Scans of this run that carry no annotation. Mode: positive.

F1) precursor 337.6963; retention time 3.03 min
# TALL (> 30 %)
133.082 / 329.188 / 177.110 / 205.091
# MEDIUM (10–30 %)
173.076 / 306.189 / 174.069 / 188.102 / 166.087 / 316.161 / 189.104 / 89.060 / 249.179 / 111.041 / 196.086 / 209.061 / 191.100 / 210.114 / 177.829 / 221.114 / 328.206 / 189.041 / 222.144 / 233.052

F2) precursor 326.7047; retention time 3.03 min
# TALL (> 30 %)
133.085 / 89.057
# MEDIUM (10–30 %)
221.135 / 177.115 / 254.146 / 276.159 / 325.200 / 318.195 / 178.114 / 88.045 / 268.079
# SHORT (≤ 10 %)
199.127 / 285.278 / 303.981 / 199.979 / 261.106 / 280.127 / 176.105 / 215.060 / 283.173 / 239.143 / 233.111 / 321.074 / 259.113 / 325.139 / 134.087 / 309.195 / 188.978

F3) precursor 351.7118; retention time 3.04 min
# TALL (> 30 %)
335.137 / 318.182 / 344.167 / 144.081 / 266.167 / 336.194 / 101.059 / 291.130
# MEDIUM (10–30 %)
187.112 / 350.129 / 116.069 / 306.201 / 131.064 / 317.064
# SHORT (≤ 10 %)
179.175

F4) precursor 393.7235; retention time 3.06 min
# TALL (> 30 %)
292.174 / 155.068 / 386.709 / 153.052 / 387.235 / 375.727 / 391.224 / 376.218 / 380.235 / 187.118 / 197.055 / 259.117 / 336.191 / 160.095 / 313.855 / 305.165 / 246.135 / 133.084 / 392.188 / 319.228
# MEDIUM (10–30 %)
370.166 / 308.201 / 261.126 / 359.707 / 177.148 / 349.180 / 335.067

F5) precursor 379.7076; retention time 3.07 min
# TALL (> 30 %)
195.126 / 89.058 / 111.042 / 133.084 / 371.194 / 370.224 / 350.206 / 233.063 / 318.164 / 154.092 / 332.178 / 225.099 / 186.086 / 179.098 / 340.709 / 199.097 / 217.106 / 230.106 / 363.093 / 347.186 / 331.168 / 137.063 / 87.042 / 349.175 / 80.948 / 261.126 / 177.090 / 127.034

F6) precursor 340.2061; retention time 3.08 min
# TALL (> 30 %)
133.084 / 89.057 / 177.110
# MEDIUM (10–30 %)
221.139 / 102.065
# SHORT (≤ 10 %)
283.174 / 134.088 / 327.198 / 87.042 / 309.186 / 340.204 / 199.116 / 235.132 / 155.098 / 130.083 / 223.067 / 124.073 / 265.175 / 178.119 / 133.122 / 146.091 / 251.099 / 284.178 / 243.157 / 239.146 / 204.792 / 197.110 / 318.897

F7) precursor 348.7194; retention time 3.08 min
# TALL (> 30 %)
133.085 / 89.058 / 177.109 / 340.210
# MEDIUM (10–30 %)
199.121 / 265.163 / 243.144 / 221.138 / 134.089
# SHORT (≤ 10 %)
199.063 / 210.115 / 283.169 / 114.087 / 195.122 / 207.119 / 219.123 / 136.064 / 144.071 / 91.061 / 266.164 / 298.168 / 151.095 / 188.100 / 338.198 / 102.065 / 135.092 / 155.096 / 111.069

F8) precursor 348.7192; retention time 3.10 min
# TALL (> 30 %)
89.058 / 133.084 / 177.107 / 340.201 / 124.081
# MEDIUM (10–30 %)
166.075 / 243.147 / 87.048 / 155.095 / 341.224 / 242.075 / 102.063 / 245.134 / 178.124 / 117.086 / 296.171 / 221.132 / 151.096 / 327.154 / 135.090 / 221.176 / 331.138 / 103.027 / 176.092 / 283.176 / 175.091 / 240.122 / 232.119

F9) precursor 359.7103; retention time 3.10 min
# TALL (> 30 %)
133.084 / 89.060 / 351.191 / 351.699
# MEDIUM (10–30 %)
178.113 / 340.711 / 232.128 / 117.038 / 315.150 / 177.111 / 189.035 / 306.139 / 144.077 / 111.045
# SHORT (≤ 10 %)
276.155 / 329.680 / 239.138 / 243.153 / 221.132 / 274.091 / 337.663 / 277.180 / 318.203 / 289.136 / 303.102 / 233.073 / 195.088 / 277.092

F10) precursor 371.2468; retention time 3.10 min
# TALL (> 30 %)
133.085 / 155.063 / 178.116 / 89.056 / 219.124 / 319.146 / 135.118 / 369.685 / 331.199 / 173.061 / 194.988 / 369.301 / 211.143 / 353.207 / 134.085
# MEDIUM (10–30 %)
369.227 / 183.775

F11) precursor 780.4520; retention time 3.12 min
# TALL (> 30 %)
780.456
# MEDIUM (10–30 %)
763.434
# SHORT (≤ 10 %)
133.083 / 764.447 / 199.096 / 177.111 / 111.042 / 765.440 / 693.995 / 570.354 / 481.261 / 89.056 / 155.064 / 283.174 / 764.552 / 438.262 / 118.094 / 372.247 / 396.261 / 350.213 / 306.193 / 412.208 / 750.363 / 419.220 / 157.080 / 156.075 / 173.104 / 373.191

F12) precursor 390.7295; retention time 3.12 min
# TALL (> 30 %)
133.085 / 89.060 / 285.163 / 382.225 / 261.130 / 111.042 / 99.043 / 349.182 / 177.112
# MEDIUM (10–30 %)
296.160 / 219.121 / 221.135 / 287.137 / 305.164 / 122.066 / 87.057 / 279.174 / 351.193 / 241.138 / 250.153 / 151.094 / 243.125 / 307.168 / 382.735 / 211.059 / 239.145 / 131.068 / 143.071

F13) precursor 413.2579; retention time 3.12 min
# TALL (> 30 %)
381.198 / 133.084 / 397.735 / 392.191 / 221.140 / 100.046 / 327.204 / 226.098 / 305.211 / 158.113 / 225.110
# MEDIUM (10–30 %)
134.089 / 186.111 / 199.100 / 121.064 / 171.068 / 398.261 / 218.101 / 219.122 / 205.102 / 350.215 / 381.691 / 227.104 / 378.184 / 390.672 / 211.030 / 227.963 / 393.212

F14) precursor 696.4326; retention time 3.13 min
# TALL (> 30 %)
696.425 / 133.081 / 679.406
# MEDIUM (10–30 %)
413.027 / 465.036 / 693.368 / 301.089 / 460.052 / 297.177 / 500.726 / 651.849 / 89.056 / 221.125 / 384.218 / 521.181 / 222.877 / 672.855 / 486.291 / 540.105 / 113.055 / 473.134 / 655.114 / 694.309 / 366.131
# SHORT (≤ 10 %)
582.069 / 663.773 / 678.350 / 680.403

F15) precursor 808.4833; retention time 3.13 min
# TALL (> 30 %)
808.486
# MEDIUM (10–30 %)
438.262 / 380.221 / 794.466
# SHORT (≤ 10 %)
307.138 / 796.352 / 753.245 / 117.096 / 454.169 / 195.097 / 693.369 / 327.196 / 99.042 / 314.981 / 185.081 / 178.114 / 137.058 / 177.135 / 453.119 / 197.026 / 417.825 / 803.061 / 228.105 / 433.107 / 745.401 / 482.285 / 795.480 / 761.377

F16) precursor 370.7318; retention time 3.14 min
# TALL (> 30 %)
133.083 / 89.057 / 362.219 / 177.111 / 221.135
# MEDIUM (10–30 %)
199.123 / 362.719 / 265.162 / 219.120 / 124.081 / 195.125
# SHORT (≤ 10 %)
87.042 / 178.121 / 80.051 / 102.065 / 166.087 / 222.140 / 210.120 / 144.074 / 276.155 / 134.085 / 309.197 / 243.144 / 175.097 / 133.115 / 168.100 / 360.209 / 353.206

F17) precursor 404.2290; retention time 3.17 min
# TALL (> 30 %)
133.084 / 89.058 / 177.109 / 173.080
# MEDIUM (10–30 %)
87.042 / 241.136 / 263.147 / 221.140 / 371.229 / 239.145 / 219.128 / 199.099 / 265.163 / 261.129
# SHORT (≤ 10 %)
129.055 / 99.041 / 107.066 / 201.107 / 349.183 / 243.122 / 168.109 / 188.115 / 141.077 / 287.149 / 402.186 / 195.121 / 305.156 / 100.048

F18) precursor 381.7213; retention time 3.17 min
# TALL (> 30 %)
133.086 / 188.098 / 89.058 / 155.065
# MEDIUM (10–30 %)
373.215 / 177.114 / 102.064 / 103.039 / 373.712 / 144.083 / 99.031 / 362.220 / 243.141 / 375.206 / 221.131 / 283.164 / 87.041 / 244.125 / 217.088 / 134.073 / 254.140 / 276.150 / 287.144 / 305.171 / 166.084 / 175.108 / 365.145 / 372.227

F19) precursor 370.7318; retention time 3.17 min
# TALL (> 30 %)
133.084 / 89.059
# MEDIUM (10–30 %)
177.112 / 199.131 / 91.060 / 199.118 / 242.156 / 243.061 / 362.718 / 207.127 / 243.149 / 99.040 / 87.042 / 362.200 / 353.205 / 267.000 / 147.104 / 352.966 / 354.219 / 164.910 / 281.147 / 131.067 / 327.153 / 203.128 / 156.075 / 265.165 / 228.112
# SHORT (≤ 10 %)
308.209

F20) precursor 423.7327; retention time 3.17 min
# TALL (> 30 %)
415.221 / 133.084 / 415.726 / 89.057
# MEDIUM (10–30 %)
404.233 / 177.108 / 296.154 / 252.121 / 404.731 / 391.187 / 87.041 / 423.733 / 347.184 / 261.128 / 393.203 / 262.137 / 243.118 / 111.044 / 412.744 / 134.091 / 99.041 / 348.172 / 405.235 / 217.107 / 129.050 / 155.069 / 349.188 / 265.156

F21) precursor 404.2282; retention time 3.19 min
# TALL (> 30 %)
133.084 / 89.057 / 395.226 / 177.111
# MEDIUM (10–30 %)
395.726 / 221.138 / 263.146 / 144.075 / 87.042 / 219.116 / 276.152 / 134.086 / 241.132 / 210.114
# SHORT (≤ 10 %)
166.094 / 305.156 / 232.122 / 155.067 / 217.106 / 129.056 / 254.139 / 327.203 / 131.066 / 385.236 / 243.149 / 396.236 / 200.124 / 188.100

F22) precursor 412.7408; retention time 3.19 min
# TALL (> 30 %)
177.110 / 133.085 / 175.090 / 405.231 / 89.058 / 317.282 / 117.091 / 307.172 / 411.199 / 125.057 / 265.155 / 99.039 / 199.095 / 241.038 / 221.140 / 197.076 / 185.108 / 404.227 / 305.150 / 151.094 / 293.067 / 195.056 / 412.745 / 139.031 / 330.200 / 313.214 / 199.124 / 223.139

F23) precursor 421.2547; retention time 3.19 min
# TALL (> 30 %)
133.085 / 404.236 / 89.059 / 415.747
# MEDIUM (10–30 %)
177.115 / 243.119 / 415.217 / 261.126 / 199.101 / 263.159 / 347.173 / 263.145 / 412.732 / 129.059 / 221.134 / 236.860 / 388.117 / 236.997
# SHORT (≤ 10 %)
349.184 / 402.222 / 178.110 / 277.091 / 321.131 / 338.060 / 338.189 / 219.120 / 214.082 / 327.093

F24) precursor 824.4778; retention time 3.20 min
# TALL (> 30 %)
824.486
# MEDIUM (10–30 %)
133.086 / 807.459 / 111.042
# SHORT (≤ 10 %)
263.163 / 611.239 / 712.408 / 241.071 / 99.047 / 262.100 / 429.167 / 704.174 / 498.813 / 352.200 / 83.047 / 481.120 / 550.234 / 219.120 / 567.311 / 683.177 / 329.211 / 282.933 / 498.191 / 270.004 / 357.153 / 568.311 / 177.111 / 696.856

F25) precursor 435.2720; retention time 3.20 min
# TALL (> 30 %)
403.208 / 414.197 / 406.214 / 262.124 / 419.752 / 240.105 / 261.158 / 370.678
# MEDIUM (10–30 %)
229.120 / 385.060 / 120.079 / 122.065 / 271.129 / 287.148 / 414.711 / 133.083 / 89.059 / 321.121 / 173.132 / 178.995 / 361.183 / 375.038 / 285.158 / 113.056 / 391.249 / 243.126 / 303.113 / 389.199

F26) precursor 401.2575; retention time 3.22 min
# TALL (> 30 %)
177.111 / 133.083 / 89.058 / 383.272 / 392.745 / 384.238 / 395.229 / 221.136 / 393.718 / 243.149
# MEDIUM (10–30 %)
393.242 / 327.200 / 384.734 / 134.088 / 340.223 / 147.094 / 257.289 / 111.045 / 320.995 / 189.104 / 267.160 / 303.307 / 155.058 / 325.219 / 199.124 / 249.167 / 258.890 / 337.666

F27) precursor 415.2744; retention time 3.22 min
# TALL (> 30 %)
131.064 / 190.103 / 177.108 / 413.709 / 133.083 / 380.226 / 89.056 / 132.071 / 194.109 / 155.066 / 309.179 / 265.163 / 379.193 / 221.133 / 99.040 / 397.179 / 179.108 / 295.198 / 290.035 / 376.213 / 396.220 / 228.118 / 415.275 / 393.210 / 405.224 / 331.152 / 345.201
# MEDIUM (10–30 %)
221.786

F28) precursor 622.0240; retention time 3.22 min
# TALL (> 30 %)
622.023
# MEDIUM (10–30 %)
540.002
# SHORT (≤ 10 %)
477.984 / 271.982 / 229.047 / 354.939 / 381.115 / 466.968 / 569.889 / 615.949 / 224.973 / 506.976 / 455.988 / 505.951 / 331.962 / 207.055 / 267.941 / 415.094 / 186.957 / 560.019 / 560.826 / 311.148 / 611.315 / 305.153 / 620.425 / 620.316 / 232.913 / 472.283

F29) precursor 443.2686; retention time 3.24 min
# TALL (> 30 %)
89.058 / 434.761 / 133.084 / 426.248 / 177.114 / 285.163 / 437.240
# MEDIUM (10–30 %)
375.187 / 426.740 / 382.228 / 404.740 / 263.144 / 239.134 / 404.246 / 371.176 / 298.019 / 307.178 / 426.202 / 435.266 / 287.156 / 380.239 / 221.137 / 274.134 / 238.173 / 111.045 / 199.089 / 91.071 / 393.199

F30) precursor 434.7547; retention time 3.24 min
# TALL (> 30 %)
133.083 / 89.056 / 404.232 / 99.042
# MEDIUM (10–30 %)
391.191 / 285.163 / 263.144 / 228.116 / 195.119 / 152.098 / 305.166 / 415.258 / 130.083 / 274.137 / 283.173 / 414.192 / 111.042 / 294.161 / 427.235 / 347.176 / 173.077 / 269.159 / 157.081 / 307.179 / 139.072 / 247.085 / 287.144 / 113.057

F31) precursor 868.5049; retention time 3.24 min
# TALL (> 30 %)
868.503 / 133.087
# MEDIUM (10–30 %)
177.113 / 99.033 / 746.526 / 87.045 / 350.204 / 155.071 / 851.495 / 651.228 / 556.319 / 639.155 / 263.149 / 402.932 / 851.526
# SHORT (≤ 10 %)
124.031 / 315.193 / 89.047 / 221.157 / 521.360 / 496.450 / 351.198 / 469.045 / 695.157 / 834.228 / 423.165 / 828.282 / 199.098

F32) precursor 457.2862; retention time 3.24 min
# TALL (> 30 %)
425.227 / 436.214 / 425.721 / 233.064 / 436.713 / 448.763 / 442.271
# MEDIUM (10–30 %)
233.135 / 251.072 / 437.233 / 263.124 / 284.007 / 303.153 / 449.777 / 306.156 / 234.007 / 426.216 / 377.210 / 284.134 / 237.155 / 396.230 / 403.168 / 303.107 / 358.211 / 208.061 / 370.136 / 336.196 / 265.165

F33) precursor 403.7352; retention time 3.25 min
# TALL (> 30 %)
133.085 / 177.111
# MEDIUM (10–30 %)
89.060 / 193.049 / 221.137 / 155.097 / 199.122 / 217.104 / 371.223 / 134.090
# SHORT (≤ 10 %)
387.172 / 199.102 / 193.071 / 131.073 / 117.091 / 276.166 / 87.036 / 388.183 / 124.081 / 104.075 / 111.070 / 287.144 / 363.105 / 339.148 / 387.109 / 281.105 / 381.129 / 384.734

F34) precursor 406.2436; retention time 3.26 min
# TALL (> 30 %)
133.082 / 177.110 / 89.059
# MEDIUM (10–30 %)
221.135 / 239.147 / 193.044 / 178.113 / 155.098 / 222.140
# SHORT (≤ 10 %)
199.116 / 237.075 / 309.192 / 175.100 / 219.123 / 397.237 / 198.118 / 265.164 / 176.111 / 284.176 / 90.061 / 117.091 / 387.160 / 124.078 / 87.052 / 133.151 / 388.086 / 353.203 / 134.071

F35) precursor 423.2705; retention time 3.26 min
# TALL (> 30 %)
133.083 / 177.113 / 89.058 / 414.759 / 406.248
# MEDIUM (10–30 %)
417.234 / 265.161 / 397.255 / 134.088 / 232.129 / 415.262 / 133.106 / 175.094 / 406.742 / 384.737 / 80.054 / 135.093 / 243.148 / 230.155 / 246.037 / 276.154 / 370.173 / 221.131 / 144.076 / 410.180 / 405.252 / 157.093 / 349.171

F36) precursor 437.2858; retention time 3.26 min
# TALL (> 30 %)
134.091 / 131.070 / 133.084 / 398.414 / 428.771 / 429.268 / 196.092 / 429.771 / 221.059 / 435.161 / 163.066 / 126.058 / 89.057 / 234.012 / 175.103 / 409.176 / 422.816 / 426.232 / 396.715 / 239.146 / 299.150 / 365.055 / 260.992 / 308.182 / 374.059 / 91.073 / 305.152 / 177.109

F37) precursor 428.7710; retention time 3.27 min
# TALL (> 30 %)
133.084 / 89.058
# MEDIUM (10–30 %)
383.261 / 177.110 / 315.096 / 145.078 / 188.100 / 417.752 / 228.118 / 217.084 / 221.146 / 226.109 / 421.753 / 365.181 / 175.096 / 384.273 / 99.048 / 161.116 / 295.954 / 418.740 / 418.234 / 372.189 / 195.121 / 319.104 / 369.204 / 221.128 / 297.235 / 426.218

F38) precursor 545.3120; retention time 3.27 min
# TALL (> 30 %)
133.084 / 239.149 / 217.104 / 89.051 / 534.298 / 437.229
# MEDIUM (10–30 %)
219.099 / 285.078 / 137.063 / 371.217 / 316.177 / 195.116 / 375.201 / 514.163 / 221.134 / 376.200 / 331.183 / 394.215 / 155.076 / 251.080 / 89.081 / 177.109 / 240.154 / 501.295 / 494.951 / 185.889 / 332.203 / 393.207

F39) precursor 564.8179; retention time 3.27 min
# TALL (> 30 %)
556.812 / 177.108 / 556.315 / 554.333 / 545.819 / 554.833 / 553.827 / 419.221 / 89.057 / 239.150
# MEDIUM (10–30 %)
195.120 / 448.257 / 459.213 / 133.087 / 155.071 / 523.299 / 555.335 / 562.845 / 492.805 / 331.181 / 113.058 / 423.165 / 330.988 / 217.100 / 394.206 / 512.296 / 375.200 / 393.205

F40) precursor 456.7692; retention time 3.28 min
# TALL (> 30 %)
133.085 / 89.058 / 448.260 / 177.112
# MEDIUM (10–30 %)
155.070 / 274.139 / 456.767 / 111.042 / 263.147 / 210.116 / 327.204 / 296.153 / 395.223 / 261.144
# SHORT (≤ 10 %)
428.728 / 195.117 / 307.160 / 134.088 / 241.134 / 217.107 / 200.135 / 265.166 / 430.281 / 434.764 / 221.135 / 449.250 / 393.213 / 349.181

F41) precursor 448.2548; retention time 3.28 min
# TALL (> 30 %)
89.057 / 133.085 / 177.113
# MEDIUM (10–30 %)
117.090 / 285.153 / 241.134 / 437.238 / 99.044 / 210.120 / 111.044 / 439.264 / 415.257 / 131.069 / 87.042 / 175.098 / 221.114 / 428.260 / 221.134 / 439.248 / 219.111 / 307.169 / 305.161 / 240.119 / 371.225 / 119.081 / 166.089 / 445.728
# SHORT (≤ 10 %)
103.040

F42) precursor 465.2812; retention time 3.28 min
# TALL (> 30 %)
448.257 / 456.780 / 459.251 / 133.083 / 448.759 / 89.057 / 177.113 / 393.213 / 457.269 / 111.042 / 449.257 / 239.148 / 117.089
# MEDIUM (10–30 %)
435.231 / 437.227 / 459.765 / 155.070 / 348.149 / 391.187 / 287.153 / 418.107 / 254.110 / 359.706 / 457.756 / 374.206 / 131.071 / 334.051 / 347.127

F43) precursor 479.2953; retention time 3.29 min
# TALL (> 30 %)
277.097 / 458.724 / 189.047 / 458.209 / 199.156 / 220.159 / 234.067 / 447.242
# MEDIUM (10–30 %)
251.078 / 285.686 / 446.217 / 420.099 / 435.857 / 456.212 / 210.820 / 406.762 / 443.289 / 474.173 / 451.251 / 461.228 / 227.124 / 441.979 / 261.145 / 468.279 / 418.933 / 349.197 / 155.065 / 348.164

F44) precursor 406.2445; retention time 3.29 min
# TALL (> 30 %)
133.092 / 177.118 / 283.100 / 369.226 / 241.053 / 227.144 / 297.149 / 310.039 / 344.765
# MEDIUM (10–30 %)
248.796 / 394.206 / 269.111 / 397.220 / 371.104 / 385.222 / 89.053

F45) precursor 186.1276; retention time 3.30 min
# TALL (> 30 %)
163.112 / 186.125
# MEDIUM (10–30 %)
146.089 / 181.128 / 163.144 / 164.115 / 127.974
# SHORT (≤ 10 %)
158.110 / 127.101

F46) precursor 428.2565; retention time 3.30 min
# TALL (> 30 %)
133.084 / 89.058 / 177.109
# MEDIUM (10–30 %)
221.139 / 265.167 / 155.098
# SHORT (≤ 10 %)
199.124 / 175.096 / 134.087 / 195.120 / 103.074 / 155.065 / 164.099 / 353.209 / 309.180 / 426.245 / 161.116 / 371.226 / 309.209 / 239.148 / 287.182 / 124.080 / 130.086 / 267.173 / 327.197 / 90.063 / 391.202 / 244.151

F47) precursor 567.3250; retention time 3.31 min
# TALL (> 30 %)
567.330 / 133.084 / 177.112
# MEDIUM (10–30 %)
89.059 / 243.123 / 178.117 / 556.325 / 189.038 / 375.206 / 175.096 / 492.282 / 239.147 / 178.155 / 565.309 / 377.189 / 419.223 / 161.118 / 239.184 / 527.591
# SHORT (≤ 10 %)
231.120 / 284.176 / 267.164 / 564.283 / 171.106 / 552.327 / 349.179 / 95.046 / 147.068

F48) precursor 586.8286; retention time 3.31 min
# TALL (> 30 %)
578.317 / 133.085 / 239.145 / 575.846 / 131.070 / 578.818 / 393.209
# MEDIUM (10–30 %)
567.325 / 199.089 / 437.248 / 261.129 / 459.214 / 415.250 / 177.114 / 137.051 / 175.096 / 576.340 / 580.287 / 117.054 / 579.330 / 567.836 / 305.169 / 426.900 / 287.149 / 505.265 / 277.115 / 275.177 / 579.822

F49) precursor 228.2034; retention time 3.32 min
# TALL (> 30 %)
228.207 / 183.145 / 149.058 / 205.969
# MEDIUM (10–30 %)
184.152 / 211.123 / 204.964 / 184.035

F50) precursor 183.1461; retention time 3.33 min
# TALL (> 30 %)
156.137 / 183.147
# MEDIUM (10–30 %)
157.139
# SHORT (≤ 10 %)
161.099 / 141.958 / 162.099

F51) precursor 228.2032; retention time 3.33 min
# TALL (> 30 %)
183.146 / 149.055 / 182.047
# MEDIUM (10–30 %)
184.150 / 111.065 / 228.203 / 119.973

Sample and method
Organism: Homo sapiens
MS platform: maXis
Preparation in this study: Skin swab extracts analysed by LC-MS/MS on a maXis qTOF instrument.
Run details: material: skin swab extract
Project: skin swabs
